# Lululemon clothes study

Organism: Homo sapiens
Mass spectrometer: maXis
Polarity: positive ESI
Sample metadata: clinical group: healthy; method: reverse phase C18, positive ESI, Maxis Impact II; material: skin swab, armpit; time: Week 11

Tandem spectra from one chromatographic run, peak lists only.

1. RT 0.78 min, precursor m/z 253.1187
very strong, above 70% of base peak: 253.1201. medium, 10-30%: 175.0876	170.1167	139.0540. weak, below 10%: 237.1376	236.1083	235.9736	234.9567	234.2240	232.1379	226.0043	223.8777	216.0686	209.1261	186.1343	181.0855	164.0802	162.0585	115.0858	99.1183	98.0663.

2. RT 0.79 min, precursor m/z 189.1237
very strong, above 70% of base peak: 143.1180. strong, 30-70%: 189.1262	161.0510. medium, 10-30%: 171.1155	171.0739	171.0139	170.0517	153.0579	146.0493	143.1350	143.0850	132.1064	116.0728	113.1457	95.0839	86.0854.

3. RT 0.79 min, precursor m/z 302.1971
very strong, above 70% of base peak: 302.2003. strong, 30-70%: 102.0931. medium, 10-30%: 255.0703	228.1363	224.0565	203.0568	199.1708	189.1103	177.0933	177.0615	168.0786	166.0195	163.0792	162.0787	161.0536	157.0727	132.1056	128.1078	122.0942	116.0728	108.0505	93.0616. weak, below 10%: 300.1871	299.8939	284.1188	202.1158	171.0973	157.0527	156.0411	145.0522	141.0579	135.1165.

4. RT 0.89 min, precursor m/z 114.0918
very strong, above 70% of base peak: 114.0934. medium, 10-30%: 96.0515.

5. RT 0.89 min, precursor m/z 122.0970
very strong, above 70% of base peak: 105.0707. strong, 30-70%: 122.0989. medium, 10-30%: 106.0766	105.9351	105.0494.

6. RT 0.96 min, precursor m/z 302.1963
very strong, above 70% of base peak: 302.1973. medium, 10-30%: 286.1370	285.2887	249.1766	225.1523	221.0563	211.1675	184.1673	157.0829	151.0396	117.0728	110.0722	102.1067	102.0915	91.0593. weak, below 10%: 283.0529	264.8896	261.0208	186.0938	135.0820	123.1176.

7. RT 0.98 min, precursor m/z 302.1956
very strong, above 70% of base peak: 302.1969. medium, 10-30%: 284.0349	275.0155	259.2025	255.0480	247.1308	247.0619	240.1277	221.0115	217.0210	212.1029	197.0880	187.1000	168.0631	167.1092	145.0810	144.1004	137.0936	123.0423	102.0915. weak, below 10%: 284.0684	258.7217	241.1688	221.0559	209.1837	208.9534	203.0909	179.0465	165.0970	131.0388	125.0629	123.1174.

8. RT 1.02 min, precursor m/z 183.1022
very strong, above 70% of base peak: 183.1004. strong, 30-70%: 159.9718	123.0466	95.0857. medium, 10-30%: 167.0911	165.0892	160.0164	157.1399	155.0708	149.0973	141.9532	139.1108	136.0811	125.0583	124.0515	100.9466.

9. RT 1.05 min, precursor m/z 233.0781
very strong, above 70% of base peak: 233.0797. medium, 10-30%: 231.1709	223.0442	217.1032	217.0621	216.1008	197.1132	188.1011	169.1233	125.0985	94.0285	86.0983. weak, below 10%: 97.9677.

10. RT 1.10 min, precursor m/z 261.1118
very strong, above 70% of base peak: 261.1080. medium, 10-30%: 251.0652	245.1866	245.1368	234.9218	227.1624	226.0306	217.0762	215.1381	207.1345	199.1028	169.0814	161.0809	132.0961	129.0672	101.0485	99.0427. weak, below 10%: 233.0666	226.1085	147.0791.

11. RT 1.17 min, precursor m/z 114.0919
very strong, above 70% of base peak: 114.0911. medium, 10-30%: 114.1176	113.0607. weak, below 10%: 114.2942.

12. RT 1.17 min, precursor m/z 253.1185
very strong, above 70% of base peak: 253.1157. medium, 10-30%: 251.1030	235.1085	234.9553	218.0866	177.0954	167.1396	167.0804	166.0846	165.0837	163.9955	160.0639	139.0495	122.0410	97.0679. weak, below 10%: 248.1077	98.8723.

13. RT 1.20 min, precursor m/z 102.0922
very strong, above 70% of base peak: 102.0920. strong, 30-70%: 102.1154. medium, 10-30%: 102.5112. weak, below 10%: 102.3701.

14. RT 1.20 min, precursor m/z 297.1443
very strong, above 70% of base peak: 297.1457. medium, 10-30%: 295.1360	289.1961	289.0810	261.2259	231.0586	195.0883	191.0841	185.1327	183.0953	139.0517	114.0880	96.0552. weak, below 10%: 224.1307.

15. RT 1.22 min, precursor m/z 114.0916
very strong, above 70% of base peak: 114.0912. medium, 10-30%: 86.9931.

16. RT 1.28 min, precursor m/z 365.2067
very strong, above 70% of base peak: 205.0970	188.0710. medium, 10-30%: 349.1448	277.0365	251.0591	207.0946	206.0996	193.1183	183.0764. weak, below 10%: 355.0655	333.1180	324.1685	284.2928	271.1317	253.1143	251.1032	243.1020	233.1549	202.0842	189.8089	189.0799	188.9593	188.1034	184.0990	183.1036	170.0643	167.0728	163.1094	160.0716	159.0930	146.0586	144.0798	127.0751	116.1305.

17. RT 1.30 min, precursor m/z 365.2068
very strong, above 70% of base peak: 205.0962	188.0709. medium, 10-30%: 206.1017	189.0769. weak, below 10%: 363.2211	359.9833	349.1367	333.1107	331.1292	320.0689	288.1370	272.1854	265.1187	251.1380	251.0970	245.0871	237.1524	229.1015	207.1049	189.0469	188.8909	188.0297	184.1153	170.0566	167.0729	159.0917	154.0669	147.0640	146.0625	144.0798	143.1049	139.0496	132.0802	132.0596	125.0938	122.0940.

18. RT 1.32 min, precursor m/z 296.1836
very strong, above 70% of base peak: 183.0988. medium, 10-30%: 279.1389	278.1184	277.1793	277.1194	238.1565	221.0764	184.1003	183.1520	181.0853	139.0497	116.1134	114.0893	86.1001. weak, below 10%: 220.0885	165.0840	114.0731.

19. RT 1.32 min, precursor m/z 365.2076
very strong, above 70% of base peak: 205.0970	188.0715. medium, 10-30%: 251.0996	206.1030	189.0768	187.0342	146.0619. weak, below 10%: 363.1721	350.1633	350.1260	349.1467	346.0724	332.1231	324.0863	317.1224	301.0431	258.9810	255.1336	251.1319	250.1451	229.1013	206.0729	205.1306	188.0329	175.1322	170.0544	167.0730	159.0916	146.1334	143.1039	143.0705	132.0688	115.0793	114.0944	89.0633	84.0904.

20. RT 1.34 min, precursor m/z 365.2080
very strong, above 70% of base peak: 205.0978	188.0709. medium, 10-30%: 206.1000	189.0711. weak, below 10%: 349.0981	342.1600	332.1156	323.1582	259.1187	253.1100	252.1489	251.1537	251.1001	251.0654	250.1417	233.0911	231.1160	228.0924	207.1004	199.9835	188.0270	187.9560	171.0735	170.0540	170.0306	167.0755	161.1013	159.0880	156.0781	155.0672	153.0576	148.0631	146.0622	116.1176	113.0565	101.0606.

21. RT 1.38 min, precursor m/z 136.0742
very strong, above 70% of base peak: 136.0736. medium, 10-30%: 107.0835. weak, below 10%: 119.0521.

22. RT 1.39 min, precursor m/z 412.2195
very strong, above 70% of base peak: 183.0967. strong, 30-70%: 412.2144	205.0990	188.0749	156.0761	110.0701. medium, 10-30%: 402.0941	386.1111	376.1932	368.1905	307.1265	297.1458	295.1150	270.1027	268.1393	267.1651	255.0917	251.0935	250.0973	249.1659	233.1577	217.1054	217.0731	215.0212	206.1011	205.1302	205.0731	181.0796	173.1559	172.1429	157.0822	128.1074	123.1126	113.1283	111.0789	101.0625.

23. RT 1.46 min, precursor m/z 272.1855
very strong, above 70% of base peak: 114.0904. medium, 10-30%: 272.1854	256.1077	255.2320	255.0697	245.0341	208.0960	207.2006	201.1595	195.0938	193.1266	183.0818	153.0871	143.1085	143.0823	115.1035. weak, below 10%: 116.0361.

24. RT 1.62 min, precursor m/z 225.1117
very strong, above 70% of base peak: 225.1105. strong, 30-70%: 207.0953	114.0917	97.0985. medium, 10-30%: 213.1166	209.1581	208.1085	163.0718	162.1119	162.0200	155.1048	149.0709	123.0822	95.0820	85.0282.

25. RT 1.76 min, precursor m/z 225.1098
very strong, above 70% of base peak: 225.1125. medium, 10-30%: 217.0730	215.0883	207.1458	207.0340	203.0617	201.9763	181.1223	161.1338	149.0920	147.1144	147.0782	114.0848	105.0653	99.0406.

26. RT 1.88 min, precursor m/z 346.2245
very strong, above 70% of base peak: 346.2227. strong, 30-70%: 102.0909. medium, 10-30%: 331.0167	327.0071	311.2343	294.1786	285.1294	233.0885	232.1616	211.1696	201.1199	188.9839	185.1191	175.1250	175.1030	159.0829	151.0243	145.0543	144.1395	125.0938	123.1133	107.0857	104.0980	86.1037. weak, below 10%: 344.3256	331.1290	300.1898	285.1664	252.1868	233.0546	213.1217	211.0509	185.0269	165.0864	145.0279	130.0851.

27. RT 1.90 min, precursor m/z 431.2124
very strong, above 70% of base peak: 275.1601	257.1488. strong, 30-70%: 329.1152	310.1063	219.0664	203.0301	201.0540	183.0438	130.0506. medium, 10-30%: 429.0921	331.0917	327.1329	313.1198	276.1571	273.0662	271.0952	269.0747	266.0822	258.1487	256.8440	250.0867	240.1208	234.0769	223.0939	211.1407	209.0505	187.0312	175.1185	158.9370	156.0754	147.0732	129.0671	116.0016	112.0797	111.0810	101.0704.

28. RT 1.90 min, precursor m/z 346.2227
very strong, above 70% of base peak: 233.1029	213.0458	102.0913. strong, 30-70%: 323.6554	269.0694	260.0679	240.1670	235.0529	230.1237	222.1698	209.0867	202.0782	197.2244	163.0735	158.0946	144.0843	127.0412	123.1147	122.0960. medium, 10-30%: 331.1649	181.0929.

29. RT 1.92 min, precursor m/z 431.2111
very strong, above 70% of base peak: 275.1612	257.1511. strong, 30-70%: 373.1009	329.1145	258.1549	147.0751	130.0475	111.0800. medium, 10-30%: 397.2018	391.1289	379.2823	347.0954	335.1092	333.0853	314.1078	292.0920	287.1204	276.1281	275.1327	269.0807	267.1134	261.0775	251.1042	251.0686	245.0934	241.1375	240.1210	222.0826	203.0337	202.0521	201.0598	183.0436	173.0510	156.0806	129.0719	128.1075.

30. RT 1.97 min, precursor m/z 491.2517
very strong, above 70% of base peak: 275.1609	257.1501. strong, 30-70%: 147.0773. medium, 10-30%: 489.2496	489.1891	428.2386	317.1216	297.1393	290.1582	283.1519	276.1598	276.1187	275.2160	275.1082	267.1553	263.0918	257.1058	254.1478	254.1193	241.1216	241.0969	240.1269	239.1404	236.1747	227.1846	217.1435	211.1433	189.0466	188.0649	173.0507	148.0652	130.0520	129.0671	118.0525	113.0838	111.0795.

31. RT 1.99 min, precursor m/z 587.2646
very strong, above 70% of base peak: 313.1157. medium, 10-30%: 521.0396	501.1723	460.1750	437.1453	415.0314	410.1732	336.1671	314.1747	314.1143	313.1754	312.1906	312.1589	311.1590	310.1075	298.1455	297.1474	291.0989	288.7287	275.1642	275.1404	268.1069	263.0280	261.0712	258.1513	257.1412	251.0684	249.1756	227.0288	225.0617	221.1768	220.0587	203.0393	189.0687	185.0269	101.0726.

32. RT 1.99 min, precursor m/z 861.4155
very strong, above 70% of base peak: 587.2598. strong, 30-70%: 313.1125. medium, 10-30%: 604.3267	589.2654	588.2623	501.1852	461.1709	459.1805	373.0995	371.1214	329.1130	314.1230	310.1097	286.1075	275.1567	271.0988	268.0940	258.1513	257.1488	251.0726	250.0786	227.0355	225.0557	201.0500	183.0391. weak, below 10%: 590.1838	416.1247	415.1139	374.1068	326.2081	318.1868	309.1228	299.0936	272.0933	209.0565	203.0961.

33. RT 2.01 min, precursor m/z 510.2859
very strong, above 70% of base peak: 275.1610	257.1501. strong, 30-70%: 297.1451. medium, 10-30%: 508.2144	494.2860	494.1975	382.2473	373.1100	333.0962	311.1149	310.1497	302.1391	301.1119	300.1555	298.1470	297.1103	291.0889	284.1384	280.1178	277.1592	276.1655	274.1306	258.1555	258.1258	240.1297	234.1473	233.0455	213.1683	211.1436	183.0414	174.0006	166.0782	147.0815	130.0534	111.0796. weak, below 10%: 129.0683.

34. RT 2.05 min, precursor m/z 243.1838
very strong, above 70% of base peak: 243.1833. strong, 30-70%: 102.0916. medium, 10-30%: 132.0294	123.1173. weak, below 10%: 241.1420	227.1609	226.8998	226.1056	225.1483	225.1245	222.9990	207.1538	200.1284	184.1710	183.1032	151.1075	146.0730	145.1094	141.0244	137.0583	135.0791	130.0533	129.0492	128.1073	124.1236	103.0924	102.1325	86.0981	86.0815	81.0682.

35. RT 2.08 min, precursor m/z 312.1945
very strong, above 70% of base peak: 312.1928. medium, 10-30%: 294.1866	294.1381	267.1827	266.1852	255.0542	249.1948	249.1571	248.1805	234.1202	230.1606	223.1094	223.0143	221.1653	183.1413	181.0773	156.0783	151.1127	149.0634	149.0365	139.0521	138.0699	135.0840	133.0962	125.1007	125.0606	123.0797	112.0847	111.0791	110.0719. weak, below 10%: 272.1857	252.1840	231.0133	224.0742	133.0732.

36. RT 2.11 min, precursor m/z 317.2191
very strong, above 70% of base peak: 317.2174. medium, 10-30%: 315.1871	300.1385	299.2104	298.1614	280.1880	273.2380	231.1446	215.1794	204.0528	200.0822	177.0931	172.0806	171.0945	159.1157	159.0816	157.1025	157.0750	150.0715	149.0632	137.0562	130.0921	114.0540	113.0714. weak, below 10%: 281.1288	274.1188	263.0801	247.0961	208.1479	200.0146	197.0767	190.1467	185.0759	160.0844	144.1349	129.1014.

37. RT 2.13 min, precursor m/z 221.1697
very strong, above 70% of base peak: 221.1664. strong, 30-70%: 187.1434	176.1092	165.0738	123.1189	122.1139	84.9619. medium, 10-30%: 211.0598	211.0251	205.1106	204.1022	195.0967	194.0966	185.1165	184.0883	146.0948	139.0779	115.0344	106.9931	95.0507. weak, below 10%: 185.0461.

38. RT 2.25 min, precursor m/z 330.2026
very strong, above 70% of base peak: 330.2032. strong, 30-70%: 167.0699	149.0591. medium, 10-30%: 282.1786	277.1360	271.0941	263.1283	249.1851	249.1568	239.0699	229.0558	219.0879	215.1365	207.2092	203.1671	201.1087	200.1026	197.1204	183.0844	182.0969	177.0108	172.1039	163.1145	163.0763	160.0388	157.0973	156.1055	155.0696	137.0957	137.0600	127.0391	120.0779	117.0724	116.0726	114.0922	85.0444.

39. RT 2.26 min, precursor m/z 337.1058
very strong, above 70% of base peak: 337.1026. medium, 10-30%: 335.2295	335.1827	335.1352	320.1580	304.1884	301.1015	294.1035	277.0796	255.1079	237.1524	225.1096	215.1412	211.0857	206.0861	206.0470	188.0870	184.0990	184.0747	171.1100	168.0989	165.0353	158.1224	151.0953	141.0954	139.0473	130.0511	125.0961	125.0604	116.0168. weak, below 10%: 331.9668	319.1325	265.3328	217.0910.

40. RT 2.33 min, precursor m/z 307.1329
very strong, above 70% of base peak: 307.1325	179.0480. strong, 30-70%: 162.0231. medium, 10-30%: 300.8466	290.1086	288.1490	214.0921	180.0518	167.0990	163.0230	162.0610	145.0834	139.0523	116.0029	112.0216	107.0406	83.0836. weak, below 10%: 305.1554	291.1269	289.1595	267.1042	261.1942	234.1478	231.0711	227.1014	225.0234	206.0903	191.0625	186.0822	157.0303	153.1146	140.0450	134.0976	130.0491	117.0209	116.0160.
